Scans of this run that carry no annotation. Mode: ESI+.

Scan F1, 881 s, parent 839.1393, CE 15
110.0706 Th, 0.91; 129.1019 Th, 0.72; 764.0552 Th, 0.53;
771.2285 Th, 0.64; 800.9197 Th, 0.57; 803.7590 Th, 0.65;
821.4178 Th, 1.00; 822.3967 Th, 0.52; 825.8038 Th, 0.75;
833.8470 Th, 0.76

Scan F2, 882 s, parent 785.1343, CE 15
110.0723 Th, 0.85; 120.0808 Th, 0.71; 129.1020 Th, 1.00;
136.0761 Th, 0.99; 167.0851 Th, 0.62; 184.0709 Th, 0.86;
213.7699 Th, 0.86; 618.1049 Th, 0.63; 767.6296 Th, 0.79;
780.6613 Th, 0.82

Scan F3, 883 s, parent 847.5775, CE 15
110.0723 Th, 1.00; 129.1023 Th, 0.86; 527.1591 Th, 0.48;
623.7831 Th, 0.44; 785.9185 Th, 0.63; 821.1476 Th, 0.48;
829.5108 Th, 0.45; 841.1761 Th, 0.96; 841.1996 Th, 0.72;
847.5772 Th, 0.51

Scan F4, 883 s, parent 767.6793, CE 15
110.0730 Th, 0.53; 120.0807 Th, 0.54; 129.1020 Th, 0.93;
129.1063 Th, 0.84; 136.0748 Th, 0.92; 640.3033 Th, 0.70;
709.3755 Th, 0.65; 736.5690 Th, 0.60; 744.9852 Th, 1.00;
765.8285 Th, 0.63

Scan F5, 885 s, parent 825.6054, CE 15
108.0069 Th, 0.56; 112.9887 Th, 0.58; 120.0808 Th, 0.49;
129.1015 Th, 0.76; 769.4360 Th, 0.56; 803.5926 Th, 0.59;
806.9211 Th, 0.58; 814.4651 Th, 0.64; 823.5153 Th, 0.45;
825.6021 Th, 1.00

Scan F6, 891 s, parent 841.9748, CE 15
110.0708 Th, 0.55; 120.0813 Th, 1.00; 197.1313 Th, 0.53;
391.1611 Th, 0.51; 711.0547 Th, 0.50; 801.0749 Th, 0.69;
802.4025 Th, 0.63; 804.1914 Th, 0.54; 821.0159 Th, 0.50;
835.8012 Th, 0.56

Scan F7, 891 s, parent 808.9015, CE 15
110.0719 Th, 0.74; 129.1028 Th, 0.91; 297.1205 Th, 0.34;
723.7775 Th, 1.00; 752.6859 Th, 0.44; 760.7639 Th, 0.34;
768.0433 Th, 0.38; 771.0323 Th, 0.58; 799.4009 Th, 0.35;
805.0476 Th, 0.49

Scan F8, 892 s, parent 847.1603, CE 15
110.0712 Th, 0.49; 129.1019 Th, 0.78; 791.2385 Th, 1.00;
806.9752 Th, 0.43; 825.2607 Th, 0.37; 828.5562 Th, 0.40;
830.2755 Th, 0.49; 839.6247 Th, 0.73; 841.4399 Th, 0.41;
845.4340 Th, 0.51

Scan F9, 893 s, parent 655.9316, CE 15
112.0880 Th, 0.46; 115.0893 Th, 0.44; 129.1016 Th, 1.00;
143.1193 Th, 0.45; 264.1008 Th, 0.50; 342.9307 Th, 0.50;
347.0928 Th, 0.50; 533.4070 Th, 0.47; 563.7292 Th, 0.49;
612.3757 Th, 0.71

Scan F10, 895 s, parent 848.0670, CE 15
347.0919 Th, 0.40; 365.1040 Th, 0.33; 509.1462 Th, 1.00;
527.1487 Th, 0.48; 527.1605 Th, 0.53; 671.1883 Th, 0.35;
689.1997 Th, 0.23; 689.2164 Th, 0.39; 791.2390 Th, 0.79;
824.9597 Th, 0.32

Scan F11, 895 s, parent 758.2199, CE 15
147.0667 Th, 0.21; 207.0325 Th, 0.23; 221.0850 Th, 0.35;
281.0504 Th, 1.00; 282.0515 Th, 0.25; 283.0502 Th, 0.11;
341.0178 Th, 0.42; 355.0688 Th, 0.15; 415.0358 Th, 0.13;
429.0893 Th, 0.20

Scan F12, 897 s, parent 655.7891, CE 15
100.0427 Th, 0.76; 105.0887 Th, 0.68; 110.1054 Th, 0.67;
111.0794 Th, 0.81; 129.1034 Th, 0.96; 136.8844 Th, 0.72;
212.1019 Th, 0.85; 291.9066 Th, 1.00; 612.3848 Th, 0.75;
616.1122 Th, 0.84

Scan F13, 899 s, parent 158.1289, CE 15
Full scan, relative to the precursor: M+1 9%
103.0371 Th, 1.00; 158.1315 Th, 0.93

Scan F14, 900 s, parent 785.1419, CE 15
110.0700 Th, 0.51; 115.0870 Th, 0.44; 184.0708 Th, 1.00;
550.2812 Th, 0.42; 672.3531 Th, 0.43; 698.6954 Th, 0.44;
704.9661 Th, 0.55; 736.1002 Th, 0.43; 759.7197 Th, 0.60;
780.8069 Th, 0.49

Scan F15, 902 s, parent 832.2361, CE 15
147.0653 Th, 0.26; 221.0855 Th, 0.36; 266.9992 Th, 0.31;
281.0504 Th, 0.54; 283.0489 Th, 0.11; 341.0157 Th, 0.13;
355.0693 Th, 1.00; 356.0699 Th, 0.20; 357.0679 Th, 0.14;
789.4992 Th, 0.15

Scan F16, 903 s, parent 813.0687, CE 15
110.0715 Th, 0.95; 120.0826 Th, 0.67; 184.0738 Th, 0.51;
544.6133 Th, 0.53; 736.4877 Th, 0.69; 746.9465 Th, 0.81;
757.4865 Th, 0.60; 797.5727 Th, 0.55; 810.3981 Th, 1.00;
810.8151 Th, 0.56

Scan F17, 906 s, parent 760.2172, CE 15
147.0637 Th, 0.19; 207.0311 Th, 0.19; 221.0848 Th, 0.33;
281.0508 Th, 1.00; 282.0522 Th, 0.51; 283.0439 Th, 0.23;
283.0505 Th, 0.16; 341.0154 Th, 0.19; 342.0207 Th, 0.28;
343.0166 Th, 0.29

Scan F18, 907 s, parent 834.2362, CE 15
221.0842 Th, 0.61; 266.9975 Th, 0.37; 281.0522 Th, 0.78;
282.0530 Th, 0.35; 283.0499 Th, 0.35; 341.0170 Th, 0.47;
355.0692 Th, 1.00; 356.0632 Th, 0.36; 356.0719 Th, 0.41;
357.0664 Th, 0.41

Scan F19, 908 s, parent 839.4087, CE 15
120.0840 Th, 0.53; 666.6246 Th, 0.52; 666.7548 Th, 0.92;
675.8554 Th, 0.53; 679.5857 Th, 1.00; 748.0093 Th, 0.94;
760.9373 Th, 0.51; 787.0260 Th, 0.96; 798.6573 Th, 0.54;
837.1587 Th, 0.51

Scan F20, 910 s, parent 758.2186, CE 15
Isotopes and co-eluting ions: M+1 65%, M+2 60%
147.0658 Th, 0.29; 207.0331 Th, 0.16; 221.0839 Th, 0.25;
281.0505 Th, 1.00; 282.0515 Th, 0.25; 341.0167 Th, 0.42;
342.0177 Th, 0.14; 355.0691 Th, 0.16; 415.0354 Th, 0.15;
429.0867 Th, 0.17

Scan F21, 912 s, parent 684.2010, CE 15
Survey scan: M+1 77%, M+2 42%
147.0659 Th, 0.34; 207.0320 Th, 0.38; 221.0838 Th, 0.41;
266.9981 Th, 0.25; 281.0511 Th, 0.25; 324.9868 Th, 0.19;
341.0161 Th, 1.00; 342.0162 Th, 0.35; 355.0684 Th, 0.30;
429.0877 Th, 0.36

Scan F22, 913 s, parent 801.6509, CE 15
129.1026 Th, 0.12; 251.1019 Th, 0.10; 514.3443 Th, 0.09;
607.3124 Th, 0.11; 611.5436 Th, 0.11; 635.8828 Th, 0.10;
757.9379 Th, 0.12; 784.1594 Th, 0.17; 792.9368 Th, 0.10;
801.6481 Th, 1.00

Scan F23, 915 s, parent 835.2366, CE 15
147.0656 Th, 0.31; 221.0850 Th, 0.50; 266.9978 Th, 0.62;
281.0506 Th, 0.76; 282.0516 Th, 0.34; 283.0468 Th, 0.39;
343.0172 Th, 0.28; 355.0688 Th, 1.00; 356.0700 Th, 0.63;
357.0681 Th, 0.75

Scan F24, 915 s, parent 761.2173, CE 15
147.0654 Th, 0.28; 221.0844 Th, 0.26; 281.0508 Th, 1.00;
282.0518 Th, 0.64; 283.0481 Th, 0.85; 341.0172 Th, 0.37;
342.0161 Th, 0.29; 343.0140 Th, 0.35; 431.0832 Th, 0.21;
505.1071 Th, 0.27

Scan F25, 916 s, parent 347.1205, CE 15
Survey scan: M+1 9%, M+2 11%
133.0820 Th, 0.03; 136.0620 Th, 1.00; 137.0676 Th, 0.10;
152.0677 Th, 0.04; 174.0513 Th, 0.04; 176.0271 Th, 0.04;
214.1192 Th, 0.04; 305.2900 Th, 0.03; 332.1521 Th, 0.07;
333.3844 Th, 0.03

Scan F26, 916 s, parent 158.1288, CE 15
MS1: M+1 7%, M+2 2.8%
102.0334 Th, 0.44; 102.0883 Th, 0.58; 103.0391 Th, 0.44;
106.0657 Th, 0.62; 112.1118 Th, 0.82; 115.0537 Th, 1.00;
117.0574 Th, 0.43

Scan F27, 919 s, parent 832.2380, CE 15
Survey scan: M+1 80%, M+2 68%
147.0659 Th, 0.17; 207.0325 Th, 0.17; 221.0845 Th, 0.43;
266.9983 Th, 0.32; 281.0510 Th, 0.66; 282.0505 Th, 0.17;
341.0175 Th, 0.26; 355.0694 Th, 1.00; 356.0696 Th, 0.32;
832.2379 Th, 0.16

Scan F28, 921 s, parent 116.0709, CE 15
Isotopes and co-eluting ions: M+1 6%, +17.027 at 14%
112.4512 Th, 1.00

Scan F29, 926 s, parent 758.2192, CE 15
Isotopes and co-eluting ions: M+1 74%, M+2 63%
147.0662 Th, 0.21; 207.0320 Th, 0.17; 221.0848 Th, 0.27;
281.0510 Th, 1.00; 282.0515 Th, 0.29; 283.0495 Th, 0.16;
326.9657 Th, 0.17; 341.0166 Th, 0.34; 355.0697 Th, 0.20;
415.0352 Th, 0.19

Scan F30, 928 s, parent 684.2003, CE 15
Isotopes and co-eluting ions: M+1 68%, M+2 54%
207.0327 Th, 0.23; 221.0843 Th, 0.31; 266.9988 Th, 0.29;
281.0498 Th, 0.26; 341.0177 Th, 1.00; 342.0173 Th, 0.31;
343.0164 Th, 0.23; 355.0692 Th, 0.31; 429.0880 Th, 0.31;
430.0890 Th, 0.19

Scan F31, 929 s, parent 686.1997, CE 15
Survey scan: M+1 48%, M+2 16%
147.0660 Th, 0.52; 207.0321 Th, 0.45; 221.0852 Th, 0.37;
222.0820 Th, 0.38; 341.0151 Th, 1.00; 342.0202 Th, 0.83;
343.0162 Th, 0.94; 356.0698 Th, 0.43; 357.0671 Th, 0.41;
431.0880 Th, 0.74

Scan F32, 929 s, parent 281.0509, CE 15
178.9662 Th, 0.16; 179.0023 Th, 0.18; 191.0013 Th, 0.24;
192.9808 Th, 0.16; 205.0157 Th, 0.28; 248.9890 Th, 1.00;
250.9693 Th, 0.26; 265.0206 Th, 0.53; 267.0000 Th, 0.20;
281.0506 Th, 0.68

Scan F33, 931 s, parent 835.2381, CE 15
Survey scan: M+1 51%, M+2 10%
147.0659 Th, 0.43; 207.0329 Th, 0.22; 221.0851 Th, 0.69;
266.9982 Th, 0.41; 281.0515 Th, 0.97; 282.0515 Th, 0.75;
283.0477 Th, 0.48; 355.0693 Th, 1.00; 356.0694 Th, 0.63;
357.0664 Th, 0.71

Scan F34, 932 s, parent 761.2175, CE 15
147.0666 Th, 0.30; 207.0319 Th, 0.36; 221.0859 Th, 0.27;
281.0521 Th, 1.00; 282.0530 Th, 0.75; 283.0485 Th, 0.83;
341.0193 Th, 0.25; 342.0191 Th, 0.40; 343.0154 Th, 0.39;
417.0312 Th, 0.33

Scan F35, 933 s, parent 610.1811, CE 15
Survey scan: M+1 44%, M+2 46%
147.0663 Th, 0.27; 221.0845 Th, 0.42; 231.0436 Th, 0.36;
266.9982 Th, 0.73; 267.9989 Th, 0.14; 278.2246 Th, 0.16;
281.0509 Th, 0.47; 282.0542 Th, 0.16; 355.0694 Th, 1.00;
356.0721 Th, 0.16

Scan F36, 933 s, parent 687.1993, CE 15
221.0865 Th, 0.46; 267.9968 Th, 0.41; 281.0540 Th, 0.35;
341.0160 Th, 0.86; 342.0172 Th, 0.83; 343.0100 Th, 1.00;
343.0210 Th, 0.49; 344.0162 Th, 0.36; 431.0890 Th, 0.65;
432.0866 Th, 0.46

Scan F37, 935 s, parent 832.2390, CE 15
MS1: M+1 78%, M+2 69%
147.0656 Th, 0.22; 207.0327 Th, 0.16; 221.0848 Th, 0.47;
266.9999 Th, 0.32; 281.0505 Th, 0.68; 282.0509 Th, 0.18;
341.0181 Th, 0.28; 355.0693 Th, 1.00; 356.0698 Th, 0.34;
357.0676 Th, 0.17

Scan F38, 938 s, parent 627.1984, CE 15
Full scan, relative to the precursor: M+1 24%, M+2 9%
124.0168 Th, 1.00; 162.0771 Th, 0.94; 163.0786 Th, 0.32;
166.0273 Th, 0.34; 228.0860 Th, 0.40; 229.0867 Th, 0.29;
268.0569 Th, 0.54; 286.0684 Th, 0.39; 386.0806 Th, 0.37;
447.1340 Th, 0.75

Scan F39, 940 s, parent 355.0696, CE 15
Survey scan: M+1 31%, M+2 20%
136.1434 Th, 0.15; 222.9355 Th, 0.15; 250.9682 Th, 0.78;
251.9691 Th, 0.14; 266.9986 Th, 1.00; 268.0013 Th, 0.41;
268.9777 Th, 0.15; 268.9992 Th, 0.14; 324.9827 Th, 0.21;
341.0149 Th, 0.12

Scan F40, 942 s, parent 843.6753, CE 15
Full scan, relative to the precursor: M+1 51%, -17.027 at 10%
148.0715 Th, 0.13; 178.9479 Th, 0.28; 219.2117 Th, 0.13;
221.0833 Th, 0.17; 281.0441 Th, 0.13; 547.4753 Th, 0.24;
549.4858 Th, 0.15; 575.5040 Th, 0.34; 789.8434 Th, 0.14;
843.6733 Th, 1.00

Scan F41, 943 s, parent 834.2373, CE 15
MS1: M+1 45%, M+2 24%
147.0663 Th, 0.31; 207.0322 Th, 0.31; 221.0854 Th, 0.38;
266.9978 Th, 0.38; 281.0502 Th, 0.96; 282.0516 Th, 0.53;
341.0156 Th, 0.30; 355.0692 Th, 1.00; 356.0699 Th, 0.60;
357.0678 Th, 0.57

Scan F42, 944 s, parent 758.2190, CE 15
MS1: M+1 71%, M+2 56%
147.0655 Th, 0.25; 207.0316 Th, 0.16; 221.0836 Th, 0.26;
281.0511 Th, 1.00; 282.0511 Th, 0.23; 283.0485 Th, 0.13;
326.9646 Th, 0.15; 341.0176 Th, 0.38; 355.0715 Th, 0.16;
429.0867 Th, 0.13

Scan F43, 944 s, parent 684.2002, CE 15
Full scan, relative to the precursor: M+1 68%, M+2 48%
147.0651 Th, 0.23; 207.0329 Th, 0.24; 221.0850 Th, 0.37;
266.9994 Th, 0.28; 281.0496 Th, 0.15; 341.0182 Th, 1.00;
342.0173 Th, 0.27; 355.0688 Th, 0.28; 429.0869 Th, 0.48;
430.0874 Th, 0.26

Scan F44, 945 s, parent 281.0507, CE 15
191.0019 Th, 0.37; 248.9888 Th, 1.00; 249.9879 Th, 0.35;
250.9647 Th, 0.19; 250.9695 Th, 0.22; 250.9868 Th, 0.22;
265.0180 Th, 0.52; 265.0245 Th, 0.22; 267.0000 Th, 0.36;
281.0498 Th, 0.53

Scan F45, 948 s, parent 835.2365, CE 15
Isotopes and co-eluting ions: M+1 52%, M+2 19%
207.0327 Th, 0.32; 221.0824 Th, 0.39; 266.9975 Th, 0.45;
268.9962 Th, 0.37; 281.0500 Th, 1.00; 282.0533 Th, 0.50;
283.0479 Th, 0.52; 355.0675 Th, 0.67; 356.0708 Th, 0.71;
357.0710 Th, 0.44

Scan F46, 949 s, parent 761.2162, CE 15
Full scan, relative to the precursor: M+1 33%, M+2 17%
147.0662 Th, 0.45; 221.0845 Th, 0.58; 281.0498 Th, 1.00;
282.0511 Th, 0.60; 283.0457 Th, 0.59; 283.0538 Th, 0.38;
328.9629 Th, 0.27; 341.0175 Th, 0.41; 342.0160 Th, 0.30;
343.0140 Th, 0.51

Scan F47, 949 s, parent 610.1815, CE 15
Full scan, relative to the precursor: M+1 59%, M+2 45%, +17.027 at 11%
147.0653 Th, 0.27; 221.0847 Th, 0.29; 231.0428 Th, 0.12;
266.9987 Th, 0.63; 281.0506 Th, 0.48; 282.0502 Th, 0.14;
326.9682 Th, 0.13; 355.0683 Th, 1.00; 356.0735 Th, 0.13;
400.9831 Th, 0.28

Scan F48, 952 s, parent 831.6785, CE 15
147.0649 Th, 0.16; 207.0319 Th, 0.16; 221.0841 Th, 0.47;
266.9982 Th, 0.31; 281.0506 Th, 0.85; 282.0534 Th, 0.18;
341.0177 Th, 0.27; 355.0695 Th, 1.00; 356.0692 Th, 0.27;
831.6807 Th, 0.23

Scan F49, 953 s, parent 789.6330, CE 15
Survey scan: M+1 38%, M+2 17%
125.0019 Th, 0.09; 317.8976 Th, 0.07; 321.9620 Th, 0.08;
493.3866 Th, 0.07; 521.4559 Th, 0.08; 651.5429 Th, 0.07;
687.5342 Th, 0.07; 739.4847 Th, 0.08; 756.6987 Th, 0.11;
789.6288 Th, 1.00

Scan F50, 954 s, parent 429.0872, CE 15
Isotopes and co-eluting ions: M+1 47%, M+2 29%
147.0647 Th, 0.67; 147.0687 Th, 0.27; 149.0427 Th, 0.17;
207.0286 Th, 0.20; 265.7263 Th, 0.18; 324.9832 Th, 0.54;
324.9910 Th, 0.16; 326.9607 Th, 0.24; 341.0174 Th, 1.00;
342.0180 Th, 0.45

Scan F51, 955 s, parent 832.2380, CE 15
147.0649 Th, 0.22; 207.0325 Th, 0.20; 221.0844 Th, 0.52;
266.9996 Th, 0.39; 281.0504 Th, 0.79; 282.0504 Th, 0.19;
341.0170 Th, 0.30; 355.0697 Th, 1.00; 356.0696 Th, 0.32;
357.0685 Th, 0.15

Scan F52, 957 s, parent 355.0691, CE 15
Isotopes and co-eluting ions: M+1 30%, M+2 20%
222.9327 Th, 0.15; 250.9680 Th, 0.81; 252.9649 Th, 0.18;
266.9983 Th, 1.00; 268.0016 Th, 0.37; 268.9937 Th, 0.14;
285.0061 Th, 0.12; 324.9842 Th, 0.49; 326.9641 Th, 0.12;
341.0149 Th, 0.16

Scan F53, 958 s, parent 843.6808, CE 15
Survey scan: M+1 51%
301.2584 Th, 0.03; 547.4639 Th, 0.05; 549.4807 Th, 0.06;
562.4622 Th, 0.04; 571.3162 Th, 0.04; 573.4933 Th, 0.03;
619.3276 Th, 0.02; 692.1956 Th, 0.03; 705.3328 Th, 0.02;
843.6762 Th, 1.00

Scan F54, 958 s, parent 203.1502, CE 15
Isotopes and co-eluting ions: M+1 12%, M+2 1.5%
116.0717 Th, 1.00; 118.0598 Th, 0.32; 118.0668 Th, 0.36;
142.0770 Th, 0.22; 145.0500 Th, 0.35; 148.1091 Th, 0.32;
158.1333 Th, 0.67; 159.0646 Th, 0.35; 160.0916 Th, 0.42;
201.0731 Th, 0.25

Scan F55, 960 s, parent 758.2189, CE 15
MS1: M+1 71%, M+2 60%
147.0659 Th, 0.28; 207.0322 Th, 0.22; 221.0835 Th, 0.29;
281.0506 Th, 1.00; 282.0512 Th, 0.27; 326.9660 Th, 0.18;
341.0166 Th, 0.43; 342.0179 Th, 0.15; 355.0679 Th, 0.17;
415.0341 Th, 0.16

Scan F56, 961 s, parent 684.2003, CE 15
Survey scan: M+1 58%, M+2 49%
147.0658 Th, 0.20; 207.0316 Th, 0.26; 221.0840 Th, 0.39;
266.9987 Th, 0.31; 281.0518 Th, 0.23; 341.0176 Th, 1.00;
342.0184 Th, 0.28; 355.0698 Th, 0.28; 429.0869 Th, 0.47;
430.0863 Th, 0.22

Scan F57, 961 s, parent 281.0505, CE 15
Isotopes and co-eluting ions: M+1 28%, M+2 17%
138.1550 Th, 0.17; 191.0023 Th, 0.24; 192.9796 Th, 0.15;
205.0149 Th, 0.17; 248.9889 Th, 1.00; 249.9881 Th, 0.24;
250.9705 Th, 0.31; 265.0190 Th, 0.88; 267.0001 Th, 0.31;
281.0505 Th, 0.34

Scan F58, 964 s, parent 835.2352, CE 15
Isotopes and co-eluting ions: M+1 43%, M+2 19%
221.0862 Th, 0.38; 267.0021 Th, 0.25; 281.0506 Th, 0.97;
282.0499 Th, 0.40; 283.0468 Th, 0.42; 355.0692 Th, 1.00;
356.0688 Th, 0.59; 357.0687 Th, 0.92; 563.4967 Th, 0.26;
565.5187 Th, 0.33

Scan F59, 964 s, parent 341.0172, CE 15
112.0118 Th, 0.33; 133.8580 Th, 0.21; 240.2320 Th, 0.29;
296.9202 Th, 0.34; 324.9776 Th, 0.14; 324.9870 Th, 1.00;
325.9873 Th, 0.20; 326.9619 Th, 0.64; 326.9714 Th, 0.48;
341.0151 Th, 0.15

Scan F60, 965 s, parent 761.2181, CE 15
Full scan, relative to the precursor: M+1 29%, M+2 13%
147.0661 Th, 0.36; 207.0323 Th, 0.25; 281.0505 Th, 1.00;
282.0517 Th, 0.52; 283.0472 Th, 0.78; 341.0166 Th, 0.53;
342.0167 Th, 0.34; 343.0143 Th, 0.39; 418.9991 Th, 0.28;
431.0831 Th, 0.25

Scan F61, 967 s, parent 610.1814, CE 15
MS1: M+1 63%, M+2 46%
147.0662 Th, 0.27; 149.0443 Th, 0.15; 221.0837 Th, 0.52;
266.9989 Th, 0.76; 267.9980 Th, 0.18; 281.0512 Th, 0.59;
355.0695 Th, 1.00; 356.0716 Th, 0.44; 357.0689 Th, 0.21;
400.9822 Th, 0.25

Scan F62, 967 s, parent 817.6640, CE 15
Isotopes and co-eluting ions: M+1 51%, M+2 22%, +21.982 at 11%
147.0639 Th, 0.06; 200.1332 Th, 0.06; 219.2128 Th, 0.11;
488.3205 Th, 0.07; 547.4763 Th, 0.13; 549.4872 Th, 0.23;
687.6549 Th, 0.09; 691.0746 Th, 0.10; 815.6433 Th, 0.08;
817.6561 Th, 1.00

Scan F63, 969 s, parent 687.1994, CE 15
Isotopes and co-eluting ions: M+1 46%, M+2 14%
207.0311 Th, 0.47; 221.0850 Th, 0.83; 223.0835 Th, 0.63;
341.0150 Th, 1.00; 343.0114 Th, 0.90; 343.0216 Th, 0.62;
344.0172 Th, 0.52; 357.0639 Th, 0.58; 430.0861 Th, 0.52;
431.0838 Th, 0.69

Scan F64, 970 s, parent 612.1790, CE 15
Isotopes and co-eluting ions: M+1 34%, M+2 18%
222.0878 Th, 0.33; 267.0002 Th, 0.60; 268.0011 Th, 0.39;
281.0513 Th, 0.45; 282.0502 Th, 0.34; 355.0692 Th, 0.59;
356.0698 Th, 0.40; 357.0663 Th, 1.00; 401.9861 Th, 0.29;
402.9797 Th, 0.28

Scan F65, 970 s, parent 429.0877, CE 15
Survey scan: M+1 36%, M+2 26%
147.0622 Th, 0.19; 147.0663 Th, 0.68; 148.0679 Th, 0.15;
149.0466 Th, 0.32; 311.2933 Th, 0.17; 324.9873 Th, 0.44;
325.9901 Th, 0.16; 326.9654 Th, 0.65; 341.0172 Th, 1.00;
343.0172 Th, 0.37

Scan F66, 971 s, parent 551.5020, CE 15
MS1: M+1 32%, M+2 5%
173.0905 Th, 0.08; 181.0604 Th, 0.12; 292.2801 Th, 1.00;
298.3450 Th, 0.41; 299.3512 Th, 0.16; 327.0796 Th, 0.08;
439.6850 Th, 0.37; 495.2654 Th, 0.14; 534.9566 Th, 0.09;
551.5030 Th, 0.57

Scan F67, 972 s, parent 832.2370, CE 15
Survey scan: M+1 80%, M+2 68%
147.0656 Th, 0.21; 207.0317 Th, 0.19; 221.0834 Th, 0.52;
266.9995 Th, 0.37; 281.0506 Th, 0.84; 282.0503 Th, 0.25;
341.0173 Th, 0.30; 355.0689 Th, 1.00; 356.0705 Th, 0.40;
357.0667 Th, 0.18

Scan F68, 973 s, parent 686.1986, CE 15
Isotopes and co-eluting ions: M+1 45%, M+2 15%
137.8333 Th, 0.38; 207.0335 Th, 0.51; 221.0849 Th, 0.57;
281.0503 Th, 0.36; 341.0170 Th, 1.00; 342.0197 Th, 0.76;
343.0114 Th, 0.58; 343.0202 Th, 0.30; 429.0848 Th, 0.34;
431.0844 Th, 0.49

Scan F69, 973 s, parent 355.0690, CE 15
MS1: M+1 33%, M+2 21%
178.9641 Th, 0.07; 222.9388 Th, 0.09; 250.9682 Th, 0.52;
266.9987 Th, 1.00; 267.9965 Th, 0.10; 268.0032 Th, 0.08;
268.9935 Th, 0.19; 296.9200 Th, 0.10; 324.9875 Th, 0.20;
341.0190 Th, 0.10

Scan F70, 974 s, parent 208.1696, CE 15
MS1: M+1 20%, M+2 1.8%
162.0921 Th, 0.17; 176.1080 Th, 0.17; 177.1147 Th, 0.15;
178.1210 Th, 0.40; 178.1263 Th, 0.17; 192.1361 Th, 0.72;
192.1432 Th, 0.28; 193.1376 Th, 0.09; 193.1461 Th, 0.60;
208.1695 Th, 1.00

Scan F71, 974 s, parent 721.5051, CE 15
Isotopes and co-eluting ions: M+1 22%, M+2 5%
207.0337 Th, 0.70; 265.2526 Th, 0.82; 296.9481 Th, 0.67;
339.3458 Th, 0.93; 395.3784 Th, 0.63; 420.2045 Th, 0.65;
578.1943 Th, 0.65; 579.5403 Th, 0.95; 605.8290 Th, 1.00;
721.5031 Th, 0.75

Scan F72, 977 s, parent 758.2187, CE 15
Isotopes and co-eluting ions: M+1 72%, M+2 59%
147.0655 Th, 0.22; 207.0330 Th, 0.18; 221.0844 Th, 0.31;
281.0510 Th, 1.00; 282.0526 Th, 0.26; 283.0478 Th, 0.18;
341.0171 Th, 0.48; 355.0692 Th, 0.15; 415.0375 Th, 0.13;
429.0876 Th, 0.17

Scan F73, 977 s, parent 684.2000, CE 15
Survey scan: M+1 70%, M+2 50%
147.0660 Th, 0.22; 207.0322 Th, 0.32; 221.0839 Th, 0.42;
266.9987 Th, 0.33; 281.0507 Th, 0.26; 341.0172 Th, 1.00;
342.0183 Th, 0.43; 355.0689 Th, 0.45; 429.0869 Th, 0.60;
430.0871 Th, 0.23

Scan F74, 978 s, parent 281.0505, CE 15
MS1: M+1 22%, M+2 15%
191.0002 Th, 0.28; 202.0504 Th, 0.20; 248.9867 Th, 0.98;
248.9937 Th, 0.34; 250.9690 Th, 0.29; 250.9864 Th, 0.29;
265.0177 Th, 0.54; 265.0236 Th, 0.36; 266.9989 Th, 0.32;
281.0500 Th, 1.00

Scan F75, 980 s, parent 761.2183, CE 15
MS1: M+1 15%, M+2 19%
147.0668 Th, 0.38; 207.0325 Th, 0.23; 222.0848 Th, 0.28;
281.0511 Th, 1.00; 282.0530 Th, 0.67; 283.0490 Th, 0.96;
284.0489 Th, 0.25; 341.0189 Th, 0.37; 342.0189 Th, 0.28;
343.0150 Th, 0.41

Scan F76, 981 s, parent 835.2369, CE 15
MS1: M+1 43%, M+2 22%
147.0656 Th, 0.41; 221.0851 Th, 0.71; 268.9954 Th, 0.43;
281.0511 Th, 0.83; 282.0522 Th, 0.55; 283.0465 Th, 0.42;
341.0179 Th, 0.44; 355.0691 Th, 0.66; 356.0705 Th, 1.00;
357.0691 Th, 0.58

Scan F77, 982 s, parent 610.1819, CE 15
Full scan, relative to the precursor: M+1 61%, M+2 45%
147.0651 Th, 0.21; 221.0842 Th, 0.44; 222.0843 Th, 0.15;
266.9995 Th, 0.76; 267.9988 Th, 0.14; 281.0513 Th, 0.56;
355.0697 Th, 1.00; 356.0706 Th, 0.36; 357.0666 Th, 0.22;
400.9814 Th, 0.23

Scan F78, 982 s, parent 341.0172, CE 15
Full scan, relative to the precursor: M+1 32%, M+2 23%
120.9819 Th, 0.21; 153.8586 Th, 0.21; 156.8671 Th, 0.13;
240.2269 Th, 0.50; 240.2339 Th, 0.72; 294.9481 Th, 0.17;
296.2929 Th, 0.25; 296.9185 Th, 0.15; 324.9862 Th, 1.00;
326.9634 Th, 0.89

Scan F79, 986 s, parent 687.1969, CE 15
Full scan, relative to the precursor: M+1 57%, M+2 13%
207.0325 Th, 0.36; 221.0851 Th, 0.25; 266.9967 Th, 0.26;
281.0506 Th, 0.25; 341.0179 Th, 0.65; 342.0142 Th, 0.34;
343.0162 Th, 1.00; 344.0160 Th, 0.30; 357.0675 Th, 0.34;
431.0855 Th, 0.52

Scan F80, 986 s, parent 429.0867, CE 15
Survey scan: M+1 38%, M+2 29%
147.0653 Th, 1.00; 149.0664 Th, 0.18; 207.0312 Th, 0.15;
209.0109 Th, 0.15; 311.2929 Th, 0.23; 324.9886 Th, 0.33;
326.9654 Th, 0.33; 341.0183 Th, 0.75; 342.0222 Th, 0.38;
400.9810 Th, 0.21

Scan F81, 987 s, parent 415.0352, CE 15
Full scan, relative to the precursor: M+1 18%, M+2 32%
326.9653 Th, 1.00; 327.9686 Th, 0.16; 328.9614 Th, 0.23;
328.9668 Th, 0.12; 329.9670 Th, 0.07; 382.9817 Th, 0.05;
384.9563 Th, 0.10; 400.9785 Th, 0.06; 400.9860 Th, 0.08;
415.0381 Th, 0.08

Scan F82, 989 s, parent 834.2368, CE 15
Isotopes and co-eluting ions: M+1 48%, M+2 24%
147.0658 Th, 0.29; 207.0326 Th, 0.34; 221.0854 Th, 0.56;
266.9966 Th, 0.40; 281.0502 Th, 0.71; 282.0515 Th, 0.45;
341.0185 Th, 0.30; 355.0689 Th, 1.00; 356.0687 Th, 0.69;
357.0644 Th, 0.48

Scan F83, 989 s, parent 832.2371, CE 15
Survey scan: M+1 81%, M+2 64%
147.0661 Th, 0.18; 207.0317 Th, 0.18; 221.0847 Th, 0.48;
266.9994 Th, 0.35; 281.0509 Th, 0.77; 282.0516 Th, 0.18;
341.0169 Th, 0.29; 355.0687 Th, 1.00; 356.0696 Th, 0.33;
832.2422 Th, 0.11

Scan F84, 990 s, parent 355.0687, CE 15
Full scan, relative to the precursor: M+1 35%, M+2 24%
120.1086 Th, 0.11; 250.9678 Th, 0.70; 251.9692 Th, 0.27;
266.9997 Th, 1.00; 267.9963 Th, 0.18; 268.0036 Th, 0.27;
268.9789 Th, 0.23; 268.9944 Th, 0.19; 324.9914 Th, 0.15;
326.9625 Th, 0.13

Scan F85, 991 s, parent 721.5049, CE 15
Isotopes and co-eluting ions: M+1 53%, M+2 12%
112.8965 Th, 0.14; 221.0854 Th, 0.13; 343.2975 Th, 0.12;
355.3371 Th, 0.13; 429.0923 Th, 0.12; 452.0556 Th, 1.00;
499.1521 Th, 0.17; 544.4921 Th, 0.14; 705.4830 Th, 0.16;
721.5083 Th, 0.42

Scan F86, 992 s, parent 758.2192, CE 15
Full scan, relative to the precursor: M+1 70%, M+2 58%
147.0657 Th, 0.24; 207.0320 Th, 0.17; 221.0844 Th, 0.29;
281.0502 Th, 1.00; 282.0510 Th, 0.26; 326.9644 Th, 0.15;
341.0172 Th, 0.45; 355.0688 Th, 0.16; 415.0342 Th, 0.17;
429.0866 Th, 0.15

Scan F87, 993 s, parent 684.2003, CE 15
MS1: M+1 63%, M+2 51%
147.0661 Th, 0.21; 207.0324 Th, 0.40; 221.0849 Th, 0.40;
266.9991 Th, 0.23; 281.0510 Th, 0.28; 341.0169 Th, 1.00;
342.0178 Th, 0.34; 343.0171 Th, 0.19; 355.0690 Th, 0.30;
429.0877 Th, 0.59

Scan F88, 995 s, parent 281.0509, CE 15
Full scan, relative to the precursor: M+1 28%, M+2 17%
190.9995 Th, 0.27; 201.0479 Th, 0.35; 202.0485 Th, 0.45;
207.0343 Th, 0.27; 248.9874 Th, 1.00; 248.9929 Th, 0.38;
250.9648 Th, 0.42; 265.0150 Th, 0.32; 265.0204 Th, 0.52;
281.0498 Th, 0.77

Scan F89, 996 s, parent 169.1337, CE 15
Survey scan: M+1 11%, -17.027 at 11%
100.0887 Th, 0.79; 119.0900 Th, 0.67; 139.0521 Th, 1.00;
143.9009 Th, 0.50; 167.0738 Th, 0.68; 169.1313 Th, 0.66;
169.1364 Th, 0.82

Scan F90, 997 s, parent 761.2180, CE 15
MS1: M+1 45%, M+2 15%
147.0654 Th, 0.44; 207.0325 Th, 0.26; 221.0852 Th, 0.30;
281.0498 Th, 1.00; 282.0527 Th, 0.58; 283.0483 Th, 0.77;
341.0186 Th, 0.36; 342.0158 Th, 0.24; 343.0157 Th, 0.44;
357.0691 Th, 0.21

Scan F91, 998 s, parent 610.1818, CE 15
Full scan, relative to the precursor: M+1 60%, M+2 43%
147.0658 Th, 0.24; 221.0848 Th, 0.45; 266.9994 Th, 0.72;
268.0005 Th, 0.17; 281.0469 Th, 0.28; 281.0540 Th, 0.34;
355.0682 Th, 1.00; 356.0681 Th, 0.27; 357.0641 Th, 0.22;
400.9821 Th, 0.24

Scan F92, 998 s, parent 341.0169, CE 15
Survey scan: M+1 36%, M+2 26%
120.9804 Th, 0.24; 138.8516 Th, 0.19; 222.9288 Th, 0.16;
240.2307 Th, 0.88; 240.2370 Th, 0.24; 268.9761 Th, 0.17;
296.2969 Th, 0.47; 324.9842 Th, 0.57; 326.9636 Th, 1.00;
326.9846 Th, 0.15

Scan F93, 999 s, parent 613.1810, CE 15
147.0661 Th, 0.20; 223.0778 Th, 0.23; 267.0010 Th, 0.34;
267.9981 Th, 0.38; 268.9964 Th, 0.44; 281.0522 Th, 0.33;
283.0509 Th, 0.29; 355.0684 Th, 0.40; 357.0675 Th, 1.00;
358.0696 Th, 0.29

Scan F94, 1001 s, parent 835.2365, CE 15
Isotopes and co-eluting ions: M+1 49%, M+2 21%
221.0831 Th, 0.76; 266.9985 Th, 0.38; 281.0511 Th, 0.87;
282.0510 Th, 0.37; 283.0491 Th, 0.52; 355.0701 Th, 0.85;
356.0635 Th, 0.26; 356.0725 Th, 0.40; 357.0669 Th, 1.00;
358.0677 Th, 0.26

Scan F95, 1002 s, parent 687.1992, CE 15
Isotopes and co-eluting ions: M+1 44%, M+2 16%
147.0651 Th, 0.34; 207.0313 Th, 0.32; 221.0848 Th, 0.45;
222.0844 Th, 0.30; 341.0146 Th, 0.46; 342.0171 Th, 0.70;
343.0154 Th, 1.00; 344.0179 Th, 0.32; 355.0692 Th, 0.24;
431.0875 Th, 0.46

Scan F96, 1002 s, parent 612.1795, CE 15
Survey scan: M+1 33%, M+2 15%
221.0834 Th, 0.37; 222.0835 Th, 0.30; 266.9984 Th, 0.53;
267.9989 Th, 0.38; 268.9926 Th, 0.30; 281.0508 Th, 0.35;
283.0483 Th, 0.44; 355.0695 Th, 0.74; 356.0683 Th, 0.54;
357.0661 Th, 1.00

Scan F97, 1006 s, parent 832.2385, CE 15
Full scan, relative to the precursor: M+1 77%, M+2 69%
147.0653 Th, 0.22; 207.0324 Th, 0.18; 221.0842 Th, 0.49;
266.9989 Th, 0.36; 281.0509 Th, 0.81; 282.0510 Th, 0.19;
341.0182 Th, 0.29; 355.0688 Th, 1.00; 356.0709 Th, 0.39;
357.0684 Th, 0.22

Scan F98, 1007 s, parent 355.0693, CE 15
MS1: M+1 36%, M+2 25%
222.9367 Th, 0.11; 250.9605 Th, 0.09; 250.9693 Th, 0.70;
252.9636 Th, 0.13; 266.9996 Th, 1.00; 268.0028 Th, 0.15;
268.9930 Th, 0.11; 268.9989 Th, 0.14; 324.9891 Th, 0.20;
326.9632 Th, 0.11

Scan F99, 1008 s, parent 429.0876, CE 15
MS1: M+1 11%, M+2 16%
147.0669 Th, 0.90; 149.0470 Th, 0.16; 207.0323 Th, 0.31;
311.2980 Th, 0.15; 324.9864 Th, 0.91; 326.9613 Th, 0.24;
326.9688 Th, 0.39; 341.0170 Th, 1.00; 342.0170 Th, 0.37;
343.0154 Th, 0.21

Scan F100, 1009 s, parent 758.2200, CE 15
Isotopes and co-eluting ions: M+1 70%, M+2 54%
147.0660 Th, 0.20; 207.0332 Th, 0.18; 221.0841 Th, 0.27;
281.0504 Th, 1.00; 282.0512 Th, 0.23; 326.9658 Th, 0.17;
341.0177 Th, 0.47; 342.0172 Th, 0.13; 355.0698 Th, 0.16;
429.0875 Th, 0.14

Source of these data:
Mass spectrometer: Waters SYNAPT G2-S
